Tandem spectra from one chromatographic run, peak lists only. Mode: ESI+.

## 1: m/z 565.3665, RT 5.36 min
strong (>30%)	563.357 565.366
medium (10-30%)	207.057 249.147 251.123 337.104 447.271
weak (<10%)	103.115 119.091 123.037 133.096 137.058 143.058 174.073 197.016 197.071 236.867 250.150 252.123 253.089 305.123 331.185 331.209 333.143 351.213 365.135 524.262 550.363

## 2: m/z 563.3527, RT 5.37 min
strong (>30%)	561.355 563.354
medium (10-30%)	337.106 338.110
weak (<10%)	89.054 95.970 96.062 108.076 133.062 133.085 136.040 233.074 234.144 245.074 269.125 317.662 335.184 337.196 342.090 342.208 353.197 395.658 401.270 459.157 487.787 494.258 506.322 561.270

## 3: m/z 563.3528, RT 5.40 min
strong (>30%)	337.103 561.336 563.352
medium (10-30%)	85.009 111.076 133.082 135.075 137.095 152.078 209.113 279.155 283.116 297.050 301.207 307.145 325.207 336.190 338.106 365.130 431.188 447.269 513.778 557.300 560.323
weak (<10%)	239.123 261.117 293.093 460.225

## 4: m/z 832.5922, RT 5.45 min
strong (>30%)	355.261 373.271 424.303 426.319
medium (10-30%)	356.264 371.256 374.275 391.281 425.306 427.323
weak (<10%)	353.244 372.259 375.278 389.266 429.260 799.571 817.582 818.583

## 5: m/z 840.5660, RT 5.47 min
strong (>30%)	431.276
medium (10-30%)	429.260 432.277 449.287
weak (<10%)	355.262 356.266 373.272 374.271 375.277 430.258 433.277 434.271 434.306 450.283 838.536

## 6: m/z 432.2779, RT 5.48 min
strong (>30%)	432.278
medium (10-30%)	121.102 161.093 242.120 254.246 355.260 358.276 430.271
weak (<10%)	89.056 91.047 100.015 101.056 105.068 107.074 109.097 116.104 187.079 196.139 215.013 221.146 227.118 229.140 255.118 273.112 288.119 313.183 413.212 429.266

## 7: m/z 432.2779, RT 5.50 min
strong (>30%)	430.259 432.277
medium (10-30%)	95.080 100.066 108.087 109.096 125.092 139.109 143.082 159.110 173.127 203.105 207.057 228.126 233.071 248.049 254.244 268.048 268.170 270.116 271.245 274.101 285.189 357.060 357.134 366.192 378.082 415.263

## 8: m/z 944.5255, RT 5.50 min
strong (>30%)	423.361 441.367 442.372
medium (10-30%)	129.047 141.015 199.137 203.174 217.163 221.186 263.159 337.098 405.356 426.374 443.380 447.285 460.385 599.393
weak (<10%)	133.092 168.981 179.042 273.223 369.312 536.326 568.237 571.770 626.332 697.690 723.145

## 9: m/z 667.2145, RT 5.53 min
strong (>30%)	337.101 353.098
medium (10-30%)	354.103
weak (<10%)	227.134 287.163 338.106 353.196 609.250

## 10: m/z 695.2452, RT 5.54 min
strong (>30%)	353.099 365.136
medium (10-30%)	133.083 337.102 366.140 381.127
weak (<10%)	87.081 89.055 99.043 159.058 177.110 185.189 188.109 201.128 203.039 209.123 215.169 279.117 319.225 353.183 469.185 499.031 501.100 563.257 567.190 614.859 632.344 693.349

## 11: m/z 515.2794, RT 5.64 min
strong (>30%)	269.133
medium (10-30%)	270.134 285.072 463.293
weak (<10%)	120.084 153.086 156.108 160.080 162.055 171.110 173.081 181.080 189.159 204.105 209.148 221.153 267.159 287.133 290.157 315.149 331.081 343.054 365.318 367.146 431.214 433.303 449.250 467.261

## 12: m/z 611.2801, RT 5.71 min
strong (>30%)	365.133
medium (10-30%)	337.102 366.136
weak (<10%)	107.081 117.087 145.093 151.111 169.020 177.211 201.122 203.107 222.138 237.181 243.097 257.061 269.142 295.148 299.142 309.164 325.176 338.105 367.140 372.652 400.728 549.255 550.726 609.244 609.341

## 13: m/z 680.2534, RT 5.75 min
strong (>30%)	337.103 365.134
medium (10-30%)	366.138
weak (<10%)	338.104

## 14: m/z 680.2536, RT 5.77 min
strong (>30%)	337.103 365.135
medium (10-30%)	338.107 366.136
weak (<10%)	243.098 367.137

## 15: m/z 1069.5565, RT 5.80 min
strong (>30%)	145.046 423.355 424.364 567.406
medium (10-30%)	337.104 405.346 441.367 568.407 582.375 599.397 923.489
weak (<10%)	155.064 177.155 181.105 205.104 213.103 217.190 299.111 348.154 442.368 523.332 541.168 585.404 600.402 725.428 727.462 744.433 755.292

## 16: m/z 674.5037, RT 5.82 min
strong (>30%)	149.057 163.072 337.104 365.132
medium (10-30%)	117.084 164.073 343.152 359.143
weak (<10%)	105.029 133.080 150.059 183.053 191.102 200.114 207.788 224.136 275.199 294.211 305.164 313.095 338.106 366.140 383.177 421.229 453.993 460.172 492.774 618.362

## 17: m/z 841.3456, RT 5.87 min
strong (>30%)	841.350
medium (10-30%)	279.172 373.271 781.322
weak (<10%)	205.066 213.127 223.135 237.159 280.175 309.247 339.193 391.276 399.215 433.263 469.544 477.261 541.236 640.301 641.322 642.345 721.287 721.322 750.858 782.320 783.335 820.532 822.527 839.544

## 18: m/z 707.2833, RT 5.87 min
strong (>30%)	365.136
medium (10-30%)	149.055 366.134
weak (<10%)	81.028 99.040 159.108 178.033 189.109 221.115 243.094 252.186 297.238 315.124 337.096 355.263 358.068 365.080 373.269 397.245 414.264 416.219 447.226 451.172 478.578 613.316 670.838 704.376 705.375

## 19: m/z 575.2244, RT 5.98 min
strong (>30%)	261.105 337.101 365.133
medium (10-30%)	338.107
weak (<10%)	101.054 105.058 135.077 151.115 154.088 185.139 189.108 193.121 217.184 221.114 221.137 227.125 228.133 245.113 245.134 261.208 263.158 339.118 355.197 366.137 397.306 399.242 493.336 501.360

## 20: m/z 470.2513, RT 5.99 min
strong (>30%)	88.034 117.068 138.049 139.111 149.132 152.053 175.136 179.055 183.100 198.030 217.177 227.174 233.068 233.120 241.065 261.105 263.155 270.079 285.239 298.242 340.236 354.245 396.293 437.251 451.034 467.286 468.281
medium (10-30%)	193.055

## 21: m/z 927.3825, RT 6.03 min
strong (>30%)	927.384
medium (10-30%)	867.367 923.006
weak (<10%)	95.065 125.075 155.065 159.065 177.042 187.111 203.177 270.117 296.169 366.205 371.214 371.699 421.184 424.369 425.235 426.249 486.261 539.293 589.313 594.318 726.390 846.942 864.886 868.357 924.006

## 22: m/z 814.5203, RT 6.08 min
strong (>30%)	285.240 286.242 408.247 426.259 427.261
medium (10-30%)	445.227
weak (<10%)	95.082 135.077 140.074 184.074 198.051 231.175 243.154 254.250 257.111 284.155 287.165 341.187 365.207 409.246 411.249 412.249 426.736 427.220 427.744 428.263 437.202 705.402

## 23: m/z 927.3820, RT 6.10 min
strong (>30%)	927.383
medium (10-30%)	867.353 868.365 922.991
weak (<10%)	131.083 141.047 147.072 197.132 225.137 235.140 257.190 306.189 323.143 365.205 366.213 372.115 403.233 411.255 471.229 560.719 579.207 587.152 598.166 807.288 807.336 869.372 924.012 925.021

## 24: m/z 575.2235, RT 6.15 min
strong (>30%)	261.105 337.103 365.132
medium (10-30%)	338.103 366.137
weak (<10%)	89.053 119.084 123.078 125.093 133.012 133.079 155.103 187.029 195.167 233.074 293.214 301.096 335.223 336.185 337.237 350.718 356.167 399.997 433.216 470.812 557.286 573.162 573.330

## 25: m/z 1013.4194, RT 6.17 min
strong (>30%)	1013.425
medium (10-30%)	954.399
weak (<10%)	139.035 143.108 149.019 193.095 233.080 251.144 299.249 302.306 335.216 337.104 452.250 462.337 463.766 511.273 513.267 542.304 546.267 572.289 605.401 670.326 812.375 858.475 873.397 897.897 953.407 955.407

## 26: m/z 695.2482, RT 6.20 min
strong (>30%)	381.130
medium (10-30%)	337.100 382.133
weak (<10%)	177.112 338.103 365.130 381.081 383.134 383.172

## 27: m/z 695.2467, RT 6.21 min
strong (>30%)	381.129
medium (10-30%)	337.103 382.136
weak (<10%)	190.116 335.155 338.104 383.136

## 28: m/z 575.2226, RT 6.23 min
strong (>30%)	261.107 337.102 365.134
medium (10-30%)	262.112 338.107
weak (<10%)	125.089 158.061 167.102 173.111 177.104 192.120 209.084 223.133 227.121 233.081 247.165 259.089 262.280 277.173 296.125 311.117 319.183 335.183 335.211 339.121 363.115 366.137 573.338

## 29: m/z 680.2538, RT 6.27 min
strong (>30%)	337.102 365.133
medium (10-30%)	338.106 366.136
weak (<10%)	357.277 367.140 415.281

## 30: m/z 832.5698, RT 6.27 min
strong (>30%)	299.254 440.274
medium (10-30%)	300.257 422.266 441.282
weak (<10%)	191.144 219.080 225.146 233.147 268.260 337.095 357.281 377.217 380.241 385.203 412.248 423.259 423.388 433.290 437.262 440.491 442.297 444.269 480.700 501.347 515.364 785.385 830.398

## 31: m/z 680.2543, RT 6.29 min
strong (>30%)	337.103 365.133
medium (10-30%)	338.106 366.138
weak (<10%)	243.099 367.143

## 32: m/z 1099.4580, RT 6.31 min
strong (>30%)	1099.457
weak (<10%)	95.042 155.071 173.080 205.109 253.259 295.153 337.102 338.109 411.186 414.274 425.189 473.005 537.293 538.296 579.325 592.879 598.307 657.343 718.339 859.236 885.401 897.426 926.895 936.586 958.425 959.416 1039.433

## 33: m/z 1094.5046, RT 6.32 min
strong (>30%)	155.065 177.106 205.106 229.117 337.101 403.239 447.139 477.262 479.313 496.296 502.288 537.276 538.283 585.167 585.273 597.308 635.473 657.332 717.348 724.827 746.202 838.370 883.382 898.427 957.456 958.424 1017.472 1039.427

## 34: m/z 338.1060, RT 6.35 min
strong (>30%)	105.029 109.101 149.057
medium (10-30%)	106.031 107.037 108.086 112.069 148.082 151.063 153.066 159.118 183.000 197.009 199.008 200.985 203.111 204.999 216.019 217.014 219.005 336.203

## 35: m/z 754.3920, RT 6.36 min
strong (>30%)	299.255 440.275
medium (10-30%)	300.259 422.263 441.279
weak (<10%)	155.007 216.060 268.262 301.262 379.222 423.266

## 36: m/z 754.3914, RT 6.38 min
strong (>30%)	299.256 440.274
medium (10-30%)	300.258 422.264 441.279
weak (<10%)	155.007 198.044 216.061 268.261 301.266 337.100 379.222 423.269 442.276

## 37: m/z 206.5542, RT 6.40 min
strong (>30%)	105.030 160.987 178.995 197.010
medium (10-30%)	147.979 165.988
weak (<10%)	77.032 94.062 123.062 124.079 135.098 147.085 149.019 153.030 161.991 165.099 178.063 184.004 198.011 199.039 201.995 202.093

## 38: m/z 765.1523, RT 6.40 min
strong (>30%)	451.037 469.046
medium (10-30%)	337.102 355.263 470.047
weak (<10%)	133.080 149.059 161.131 245.150 338.109 345.065 356.267 391.081 415.325 448.997 449.259 452.039 452.278 453.046 471.038 727.533

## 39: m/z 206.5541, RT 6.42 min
strong (>30%)	105.029 160.989 178.999 197.008
medium (10-30%)	199.035 202.013
weak (<10%)	83.054 105.057 106.033 119.002 123.063 149.127 165.017 174.998 182.989 183.998 189.103 201.005

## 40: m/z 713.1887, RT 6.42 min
strong (>30%)	399.073 417.083
medium (10-30%)	337.101 400.073 418.087
weak (<10%)	149.057 267.056 285.064 338.103 371.082 389.089 396.109 401.074 402.064 411.055 419.084 420.071 709.464 710.471 711.481

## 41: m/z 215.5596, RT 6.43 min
strong (>30%)	105.029 197.008
medium (10-30%)	160.987 178.998
weak (<10%)	91.048 97.960 105.066 111.110 118.980 118.999 130.995 136.039 136.926 146.093 147.982 148.079 150.049 156.005 161.050 161.989 165.994 189.055 198.017 199.042 199.091 200.048 200.972 202.007

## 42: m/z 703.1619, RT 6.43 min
strong (>30%)	389.046 407.054 409.052
medium (10-30%)	149.057 177.111 391.036 408.055
weak (<10%)	89.059 133.082 177.049 320.199 336.110 337.102 355.189 365.127 371.082 385.096 387.171 387.198 387.292 389.261 390.045 390.082 391.082 391.240 410.056 425.069 687.485

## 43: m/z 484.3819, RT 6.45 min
strong (>30%)	105.029 149.055 459.127
medium (10-30%)	326.104 329.085 355.096 460.131 461.126
weak (<10%)	89.053 106.034 133.081 150.061 191.038 205.014 225.059 269.087 285.056 303.066 304.070 311.072 327.109 327.200 329.124 330.086 331.080 356.104 357.103 462.129

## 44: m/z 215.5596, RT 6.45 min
strong (>30%)	105.029 160.987 178.998 197.009
medium (10-30%)	184.005 202.007
weak (<10%)	117.063 118.037 133.070 147.171 161.990 165.994 173.034 198.031 199.044 207.064 213.112

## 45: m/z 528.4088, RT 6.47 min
strong (>30%)	525.172 526.174
medium (10-30%)	133.087
weak (<10%)	85.099 95.083 127.108 134.095 135.099 147.078 149.056 149.081 149.129 165.147 195.124 213.110 220.022 233.081 242.138 257.138 289.106 306.102 327.114 333.093 334.096 337.096 371.079 412.078 511.382

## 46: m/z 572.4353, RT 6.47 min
strong (>30%)	261.108 337.102
medium (10-30%)	133.083 338.108
weak (<10%)	97.097 105.027 105.066 111.040 133.120 141.164 149.056 161.112 163.071 166.101 168.138 216.134 220.044 233.074 247.145 250.112 282.277 313.270 314.143 334.099 339.108 403.354 416.251 473.244

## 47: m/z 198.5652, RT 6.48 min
strong (>30%)	105.029 181.030
medium (10-30%)	91.049 101.018 105.051 107.045 117.074 121.094 127.015 137.043 140.068 145.012 146.994 163.022 164.024 173.015 182.032

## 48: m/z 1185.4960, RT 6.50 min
strong (>30%)	1185.493
medium (10-30%)	337.103
weak (<10%)	205.103 213.110 272.177 272.198 282.098 305.207 338.111 339.109 542.333 557.710 563.314 649.411 667.324 683.321 743.389 744.348 745.377 747.221 752.363 809.378 839.465 984.441 1000.461 1180.530 1181.524 1183.455

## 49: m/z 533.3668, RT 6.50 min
strong (>30%)	533.368
weak (<10%)	95.081 107.082 109.100 122.103 143.084 149.058 163.067 239.047 256.052 261.091 269.185 270.090 311.189 335.316 337.097 344.183 356.262 357.199 357.248 389.087 415.175 439.248 471.276 474.982 531.253 531.365 531.461

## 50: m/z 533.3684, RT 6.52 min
strong (>30%)	533.368
medium (10-30%)	261.109 531.366
weak (<10%)	90.062 121.097 133.080 145.096 165.060 191.065 195.003 201.144 222.073 237.117 244.897 246.920 251.040 271.177 293.078 334.116 337.105 379.185 389.092 393.159 434.496 442.340 506.260 508.527 530.444

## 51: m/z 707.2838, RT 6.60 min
strong (>30%)	365.134
medium (10-30%)	366.137 391.246
weak (<10%)	133.082 139.065 149.055 162.100 165.077 177.108 223.017 228.161 261.157 277.208 308.190 330.679 337.099 338.102 392.253 393.252 395.114 395.303 406.710 423.322 426.773 458.337 543.140 548.097 591.373

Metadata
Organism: Homo sapiens
Acquired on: maXis
Study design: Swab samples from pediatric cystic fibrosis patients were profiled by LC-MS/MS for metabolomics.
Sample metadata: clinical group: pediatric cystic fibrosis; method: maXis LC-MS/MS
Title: Pediatric CF samples
Tags: Cystic fibrosis, pediatric
Repository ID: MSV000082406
